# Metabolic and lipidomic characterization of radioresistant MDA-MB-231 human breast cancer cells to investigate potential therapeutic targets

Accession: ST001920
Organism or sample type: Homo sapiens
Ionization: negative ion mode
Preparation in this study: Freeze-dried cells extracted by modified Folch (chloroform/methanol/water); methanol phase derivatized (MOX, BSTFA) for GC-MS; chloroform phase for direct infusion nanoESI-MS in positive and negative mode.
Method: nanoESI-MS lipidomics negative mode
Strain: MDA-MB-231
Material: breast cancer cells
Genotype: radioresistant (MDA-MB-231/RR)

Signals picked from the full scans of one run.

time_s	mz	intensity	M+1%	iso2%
25	831.2	3.4e3	-	-
25	766.5	3.2e3	-	-
25	883.6	3.1e3	56	-
25	628.2	2.8e3	64	-
25	817.6	2.0e3	-	-
25	1026.7	2.0e3	-	-
25	819.8	1.9e3	-	-
26	1066.1	3.6e3	-	-
26	618.2	3.2e3	-	-
26	569.0	2.9e3	-	-
26	1063.4	2.9e3	-	-
26	861.7	2.9e3	-	-
26	865.4	2.9e3	-	-
26	873.5	2.5e3	-	-
26	655.0	2.1e3	-	-
26	763.3	2.0e3	-	-
26	1047.0	1.8e3	-	-
26	872.7	1.8e3	-	-
26	1113.5	1.7e3	-	-
26	708.4	1.5e3	-	-
26	580.4	3.9e3	-	-
26	809.7	3.3e3	-	-
26	845.5	3.0e3	-	-
26	1012.5	2.4e3	-	-
26	1053.8	2.0e3	-	-
26	831.0	2.0e3	-	-
26	823.4	1.9e3	-	-
26	1043.8	1.8e3	-	-
26	743.8	1.7e3	-	-
26	1049.5	1.2e3	-	-
26	591.3	3.4e3	-	-
26	1037.5	2.9e3	72	-
26	757.5	2.6e3	-	-
26	1058.3	2.5e3	-	-
26	1037.8	2.5e3	84	-
26	1057.7	2.3e3	-	-
26	512.1	2.3e3	-	-
26	1031.7	1.9e3	-	-
26	765.6	1.9e3	-	-
26	1110.7	1.6e3	-	-
